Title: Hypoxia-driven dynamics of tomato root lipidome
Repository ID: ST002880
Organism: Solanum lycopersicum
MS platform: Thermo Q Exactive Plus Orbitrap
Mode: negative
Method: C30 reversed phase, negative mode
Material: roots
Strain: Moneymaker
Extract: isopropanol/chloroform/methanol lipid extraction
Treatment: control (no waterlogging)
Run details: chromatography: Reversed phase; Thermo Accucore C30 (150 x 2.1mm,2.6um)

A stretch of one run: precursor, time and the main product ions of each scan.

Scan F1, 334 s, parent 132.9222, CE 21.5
100.9322	9
115.9193	100
116.9195	5
132.9222	19

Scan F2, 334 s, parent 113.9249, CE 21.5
68.9942	21
69.9976	18
97.9299	10
113.9249	100

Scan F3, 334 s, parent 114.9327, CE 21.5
68.9943	10
97.9299	11
99.9243	88
114.9327	100

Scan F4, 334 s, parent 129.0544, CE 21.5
84.9372	22
84.9837	28
85.0280	31
99.9244	100
129.0543	31

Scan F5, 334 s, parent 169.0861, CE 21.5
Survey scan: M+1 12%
54.9686	5
71.0484	5
125.0592	6
125.0958	100
169.0859	35

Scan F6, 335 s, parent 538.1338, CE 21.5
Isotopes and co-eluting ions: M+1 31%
70.9447	45
99.9243	100
158.9746	20
163.0323	24
199.8504	74
200.8584	99
348.0148	10
374.0433	12
379.1590	43
406.5010	10

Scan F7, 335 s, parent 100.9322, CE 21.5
99.9244	23
100.8985	1
100.9246	20
100.9322	100

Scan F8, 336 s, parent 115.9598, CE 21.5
70.7874	11
99.9243	100
115.9598	6

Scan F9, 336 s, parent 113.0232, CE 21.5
68.9942	100

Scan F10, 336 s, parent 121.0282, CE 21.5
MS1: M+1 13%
94.0284	3
121.0282	100

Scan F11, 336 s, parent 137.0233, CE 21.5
53.0043	9
70.9321	9
93.0332	100
137.0234	98

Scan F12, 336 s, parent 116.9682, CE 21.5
99.9244	100
100.9245	18

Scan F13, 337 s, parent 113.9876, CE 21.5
62.9798	3
68.9943	100
69.9976	93
97.9299	67
113.9877	19

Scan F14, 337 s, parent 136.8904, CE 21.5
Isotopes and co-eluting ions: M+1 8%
53.0207	1
93.0332	8
99.9242	1
109.0279	1
136.8905	100

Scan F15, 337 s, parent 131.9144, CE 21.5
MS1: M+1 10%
99.9244	8
100.9321	7
115.9193	100

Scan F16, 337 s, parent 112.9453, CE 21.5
68.9942	100

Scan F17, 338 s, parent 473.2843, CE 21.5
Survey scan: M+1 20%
147.0550	6
163.0325	38
165.9779	7
166.9797	3
196.0450	3
246.9627	7
287.1219	5
431.3312	3
445.2889	13
473.2831	100

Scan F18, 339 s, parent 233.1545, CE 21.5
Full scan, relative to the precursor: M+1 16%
57.0563	1
69.8798	4
69.8841	5
159.1589	1
233.1543	100

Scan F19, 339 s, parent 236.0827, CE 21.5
71.0548	45
71.0585	21
87.9238	13
91.9298	14
103.9187	37
145.9297	24
176.0245	63
178.0397	100
190.9287	17
236.0835	25

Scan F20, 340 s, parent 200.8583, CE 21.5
99.9243	8
156.8939	1
200.8585	100

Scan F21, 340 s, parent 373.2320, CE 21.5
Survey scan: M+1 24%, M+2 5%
63.9820	1
89.9726	1
147.0555	6
162.0243	5
163.0326	39
201.8603	1
274.1726	1
311.2512	1
345.2369	25
373.2320	100

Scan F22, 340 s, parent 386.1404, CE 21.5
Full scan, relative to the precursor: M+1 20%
69.9631	10
69.9672	64
99.9243	64
100.9325	8
115.9191	34
116.9268	9
141.0013	7
144.9223	44
199.8505	16
341.1427	100

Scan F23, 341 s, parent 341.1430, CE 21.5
115.9191	3
116.9270	8
146.9224	13
149.9356	9
192.9281	6
193.9260	7
206.8741	6
207.8717	4
269.2860	4
341.1427	100

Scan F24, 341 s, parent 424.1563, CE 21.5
75.0882	13
99.9243	67
100.9320	16
115.9192	34
144.9223	50
335.9441	17
338.0155	17
379.1578	100
414.3470	16

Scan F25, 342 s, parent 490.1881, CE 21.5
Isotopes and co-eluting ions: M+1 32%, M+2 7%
163.1123	1
193.9261	2
197.0869	1
297.8681	1
314.0657	1
341.8582	1
396.9422	1
399.9337	1
490.1880	100

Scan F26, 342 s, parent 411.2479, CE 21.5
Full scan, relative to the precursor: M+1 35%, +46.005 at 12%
70.0304	3
70.0338	22
87.0290	3
116.9991	2
147.0549	6
162.0256	4
163.0325	47
309.7344	2
383.2522	31
411.2476	100

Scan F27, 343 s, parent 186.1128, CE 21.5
74.9120	4
99.9246	6
104.9548	5
107.9983	5
125.0959	63
127.0666	6
142.8969	5
158.8922	11
178.8047	4
186.1127	100

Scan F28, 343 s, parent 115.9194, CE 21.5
70.6804	2
99.9243	10
115.9193	100

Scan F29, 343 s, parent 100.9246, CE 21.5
99.9244	27
100.8960	1
100.9025	1
100.9246	23
100.9321	100
100.9650	1

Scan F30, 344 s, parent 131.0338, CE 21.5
59.0126	2
70.9769	3
85.0646	4
87.0436	15
98.9378	6
99.9243	30
113.9249	100
131.0342	9

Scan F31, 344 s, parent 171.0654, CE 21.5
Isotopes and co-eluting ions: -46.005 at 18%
109.0645	13
127.0751	100
127.1113	19
171.0651	43

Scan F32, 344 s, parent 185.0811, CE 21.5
68.0935	11
71.0532	39
71.0576	20
99.9242	26
125.0960	20
140.8988	38
141.0909	100
156.8941	54
164.1654	11
185.0811	64

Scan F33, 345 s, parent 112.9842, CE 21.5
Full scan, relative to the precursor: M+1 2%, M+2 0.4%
68.9942	100
112.9842	10

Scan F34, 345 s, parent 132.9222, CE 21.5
100.9322	9
115.9194	100
116.9196	4
132.9222	19

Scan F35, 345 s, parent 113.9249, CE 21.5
68.9942	16
69.9976	14
97.9298	12
113.9249	100

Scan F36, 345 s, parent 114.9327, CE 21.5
68.9942	8
97.9298	11
99.9243	82
114.9327	100

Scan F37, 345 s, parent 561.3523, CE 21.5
163.0325	100
200.8580	2
561.3517	9

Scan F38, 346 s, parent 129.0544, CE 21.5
69.0938	16
78.9622	17
84.9371	44
84.9835	40
85.0278	59
99.9245	100
115.9190	21
129.0541	26

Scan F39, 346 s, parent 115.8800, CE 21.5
70.4831	14
99.9243	100
115.8791	7

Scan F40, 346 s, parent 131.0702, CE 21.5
59.0124	3
85.0643	7
87.0436	14
98.9376	11
99.9244	37
113.9249	100
131.0699	12

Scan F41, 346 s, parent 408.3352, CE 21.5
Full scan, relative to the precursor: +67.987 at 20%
71.0501	46
71.0555	100
71.0590	57
211.1742	31

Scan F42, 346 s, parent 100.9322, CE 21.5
99.9244	25
100.8989	1
100.9246	22
100.9322	100
100.9674	1

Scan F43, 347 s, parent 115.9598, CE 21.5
99.9243	100
115.9589	5

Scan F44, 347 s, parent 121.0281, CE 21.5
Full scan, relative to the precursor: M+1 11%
94.0284	3
100.9242	3
121.0281	100

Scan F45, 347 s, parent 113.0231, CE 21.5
68.9942	100

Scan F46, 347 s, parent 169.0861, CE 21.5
97.0645	12
125.0598	10
125.0958	100
169.0860	40

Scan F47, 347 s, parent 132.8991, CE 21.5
100.9322	8
115.9193	100
116.9194	3
132.8997	2

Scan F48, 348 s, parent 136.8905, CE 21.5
93.0333	8
136.8906	100

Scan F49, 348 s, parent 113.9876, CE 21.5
68.9942	100
69.9976	84
97.9298	67
113.9877	19

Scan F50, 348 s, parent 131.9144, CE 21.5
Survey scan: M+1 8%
99.9244	7
100.9321	6
115.9193	100

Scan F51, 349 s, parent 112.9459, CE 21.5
68.9943	100

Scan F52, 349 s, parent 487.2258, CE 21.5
68.9943	7
70.9304	24
87.0942	5
88.0298	4
89.1076	4
110.1197	4
112.9843	100
229.8302	5
336.0484	5

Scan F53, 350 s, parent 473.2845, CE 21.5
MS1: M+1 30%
136.1212	2
162.0249	3
163.0327	38
246.9633	7
247.9668	3
282.2184	3
287.1212	3
354.6953	3
445.2897	20
473.2830	100

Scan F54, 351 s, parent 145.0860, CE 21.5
71.0536	4
71.0578	2
99.9245	10
100.9322	92
101.9324	10
115.9194	100
116.9194	10
116.9272	5

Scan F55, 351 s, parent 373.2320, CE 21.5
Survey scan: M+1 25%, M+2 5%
147.0553	5
162.0246	5
163.0326	39
311.2498	2
345.1944	1
345.2370	21
373.2319	100

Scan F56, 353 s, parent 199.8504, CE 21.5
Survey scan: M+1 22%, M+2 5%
70.9458	1
99.9243	6
183.8550	1
199.8503	100

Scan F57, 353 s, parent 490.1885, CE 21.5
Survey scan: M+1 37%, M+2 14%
192.9284	2
193.9260	2
217.0927	1
287.2408	1
297.8672	2
314.0685	2
319.1135	1
392.8556	1
455.4277	1
490.1881	100

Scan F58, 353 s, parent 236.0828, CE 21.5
87.9237	12
91.9298	22
103.9186	37
174.0083	15
176.0239	79
178.0401	100
194.1461	11
236.0825	34

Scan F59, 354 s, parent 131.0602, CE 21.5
52.9144	2
85.0646	5
87.0436	16
98.9376	7
99.9242	28
105.9410	3
113.0232	5
113.9249	100
131.0603	45

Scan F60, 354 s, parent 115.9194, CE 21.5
70.6822	1
99.9243	11
115.9194	100

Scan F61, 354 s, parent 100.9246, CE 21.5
99.9244	27
100.9246	25
100.9321	100
100.9666	1

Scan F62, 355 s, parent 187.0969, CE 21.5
71.0772	10
113.9249	3
115.9194	6
125.0959	47
126.0990	3
142.8974	8
143.8978	5
158.8923	7
159.8931	9
187.0969	100

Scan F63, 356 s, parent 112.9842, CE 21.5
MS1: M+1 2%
68.9942	100
112.9842	11

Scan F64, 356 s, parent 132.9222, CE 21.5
100.9321	10
115.9193	100
116.9196	5
132.9222	20

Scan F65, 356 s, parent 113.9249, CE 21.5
61.9195	1
62.9500	1
65.8979	1
68.9943	16
69.9976	15
97.9298	11
113.9249	100

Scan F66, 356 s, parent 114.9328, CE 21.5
68.9942	7
97.9298	9
99.9244	91
114.9328	100

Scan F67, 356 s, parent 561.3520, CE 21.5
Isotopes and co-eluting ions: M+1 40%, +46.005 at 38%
163.0325	100
561.3541	9

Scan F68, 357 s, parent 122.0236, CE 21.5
71.0515	35
71.0563	23
71.0594	16
94.0284	31
95.0123	12
122.0234	100

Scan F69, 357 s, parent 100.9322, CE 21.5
99.9244	24
100.8970	1
100.9246	23
100.9322	100
100.9638	1

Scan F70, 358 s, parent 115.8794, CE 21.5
99.9244	100

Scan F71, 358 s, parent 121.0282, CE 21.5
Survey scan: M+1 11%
77.8852	3
100.9245	3
121.0283	100

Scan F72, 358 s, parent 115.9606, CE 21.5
99.9244	100

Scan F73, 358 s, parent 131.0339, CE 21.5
58.8953	2
85.0645	5
87.0437	16
98.9379	3
99.9244	32
106.1185	2
113.0229	4
113.9249	100
131.0339	5

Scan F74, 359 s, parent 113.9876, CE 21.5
68.9942	100
69.9976	97
97.9298	79
113.9875	18

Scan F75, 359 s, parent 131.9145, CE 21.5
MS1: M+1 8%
99.9244	7
100.9321	6
115.9193	100

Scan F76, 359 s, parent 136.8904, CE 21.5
93.0331	10
136.8905	100

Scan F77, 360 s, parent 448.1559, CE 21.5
99.9242	57
100.9324	15
115.9194	27
144.9224	43
158.9276	9
172.1650	10
269.7521	9
403.1591	100

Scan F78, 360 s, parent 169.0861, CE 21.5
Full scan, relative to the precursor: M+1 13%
71.0486	6
86.9891	6
97.0646	6
106.9584	5
125.0959	100
134.8935	8
169.0863	41

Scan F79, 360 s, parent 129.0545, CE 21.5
84.9375	37
84.9840	37
85.0282	65
99.9245	100
129.0551	30

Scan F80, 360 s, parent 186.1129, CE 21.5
99.9245	9
125.0958	61
142.8972	9
158.8921	10
186.1127	100

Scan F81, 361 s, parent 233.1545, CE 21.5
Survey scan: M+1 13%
83.0488	1
185.8633	1
185.9364	1
233.1543	100

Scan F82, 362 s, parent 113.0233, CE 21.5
68.9942	100

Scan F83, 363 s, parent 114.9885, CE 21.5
68.9943	6
70.9114	2
97.9299	10
99.9243	100

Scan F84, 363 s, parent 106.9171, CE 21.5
53.0096	17
65.9969	23
89.9243	37
106.9173	100

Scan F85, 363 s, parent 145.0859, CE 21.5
71.0556	3
99.9244	8
100.9322	87
101.9325	8
115.9194	100
116.9195	11
116.9273	6

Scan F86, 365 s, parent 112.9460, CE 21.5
68.9942	100

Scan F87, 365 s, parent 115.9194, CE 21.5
70.6785	2
99.9243	11
115.9193	100

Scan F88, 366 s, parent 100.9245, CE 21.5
70.5053	7
100.9246	100

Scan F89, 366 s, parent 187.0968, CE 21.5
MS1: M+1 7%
71.0780	13
99.9242	3
113.9248	7
125.0959	42
126.0999	3
142.8970	7
143.8981	6
158.8923	13
159.8931	10
187.0968	100

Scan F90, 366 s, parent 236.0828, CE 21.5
87.9236	15
91.9299	14
103.9187	45
146.9380	16
174.0087	25
176.0245	52
178.0396	100
178.8732	11
190.9274	24
236.0839	26

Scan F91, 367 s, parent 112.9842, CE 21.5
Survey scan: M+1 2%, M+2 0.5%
68.9943	100
112.9843	10

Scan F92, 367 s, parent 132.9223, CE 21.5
100.9322	10
115.9194	100
116.9196	5
132.9222	21

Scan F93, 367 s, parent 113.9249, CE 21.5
59.0487	1
66.9435	1
68.9943	17
69.9976	15
97.9299	13
113.9249	100

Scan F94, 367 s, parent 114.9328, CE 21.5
68.9942	8
97.9299	10
99.9243	72
114.9327	100

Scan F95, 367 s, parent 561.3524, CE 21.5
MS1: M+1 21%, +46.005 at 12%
70.8796	5
163.0326	100
561.3511	8

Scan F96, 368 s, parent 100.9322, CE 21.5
99.9243	25
100.8978	1
100.9246	20
100.9321	100
100.9629	1

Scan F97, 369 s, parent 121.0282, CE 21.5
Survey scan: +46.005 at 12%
84.9167	3
121.0282	100

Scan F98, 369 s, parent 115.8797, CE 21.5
70.8952	10
99.9244	100
115.8779	5

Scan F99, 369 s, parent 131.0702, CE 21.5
62.9107	3
71.0511	10
71.0560	7
71.0592	4
85.0644	7
87.0437	19
98.9376	8
99.9244	33
113.9249	100
131.0701	13

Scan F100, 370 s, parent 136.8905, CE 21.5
52.9698	1
72.0476	1
93.0331	7
99.9240	1
113.0181	1
136.8905	100

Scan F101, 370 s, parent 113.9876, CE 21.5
59.0485	3
68.9943	87
69.9976	100
93.0179	3
95.0857	3
97.9299	63
99.9045	3
113.9877	17

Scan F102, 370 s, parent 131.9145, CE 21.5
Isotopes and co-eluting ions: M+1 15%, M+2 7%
99.9243	7
100.9322	6
115.9194	100

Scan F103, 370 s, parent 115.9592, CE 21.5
70.3861	11
99.9244	100

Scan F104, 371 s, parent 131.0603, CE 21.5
80.0882	2
85.0643	6
87.0438	13
98.9375	5
99.9243	28
113.0228	3
113.9249	100
131.0601	48

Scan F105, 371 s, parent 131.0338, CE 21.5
70.0692	10
70.0736	10
85.0646	3
87.0438	13
98.9375	5
99.9243	28
113.9249	100
131.0336	7

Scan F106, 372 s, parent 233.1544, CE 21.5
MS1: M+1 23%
70.0604	2
70.0645	7
83.0488	1
105.9268	1
188.9418	1
233.1543	100

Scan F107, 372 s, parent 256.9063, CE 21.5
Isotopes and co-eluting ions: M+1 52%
97.9298	3
198.8638	100
210.9482	2

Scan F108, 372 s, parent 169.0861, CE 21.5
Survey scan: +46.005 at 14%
71.0486	7
125.0596	6
125.0959	100
134.8936	6
169.0861	47

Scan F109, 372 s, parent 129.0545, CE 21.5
59.0891	13
62.0673	15
69.1024	13
84.9373	25
84.9837	35
85.0279	38
99.9244	100
101.0231	24
113.1403	17
129.0546	36

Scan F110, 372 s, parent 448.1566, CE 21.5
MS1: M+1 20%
99.9243	71
103.1411	11
106.8909	14
115.9191	27
144.9219	36
199.8510	17
333.0302	12
403.1580	100
441.2518	13

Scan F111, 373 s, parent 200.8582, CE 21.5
99.9243	8
156.8935	1
200.8585	100

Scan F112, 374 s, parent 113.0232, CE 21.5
68.9942	100

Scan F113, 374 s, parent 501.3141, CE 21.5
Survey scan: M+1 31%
52.9240	2
163.0327	5
186.0813	2
215.9658	2
289.7560	2
343.0058	2
346.7666	2
501.3141	100

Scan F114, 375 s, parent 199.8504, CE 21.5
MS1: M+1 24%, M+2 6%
70.9450	1
99.9242	6
199.8503	100

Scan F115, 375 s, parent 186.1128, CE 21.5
72.9366	5
116.9271	5
125.0957	56
127.8876	5
139.8224	5
141.9048	4
142.8974	9
158.8916	13
176.9590	5
186.1128	100

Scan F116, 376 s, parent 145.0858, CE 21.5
99.9243	8
100.9322	79
101.9325	10
115.9193	100
116.9193	10
116.9271	5

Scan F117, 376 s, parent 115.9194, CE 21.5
99.9244	11
115.9194	100

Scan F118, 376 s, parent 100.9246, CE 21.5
99.9244	27
100.9018	1
100.9246	24
100.9321	100
100.9665	1
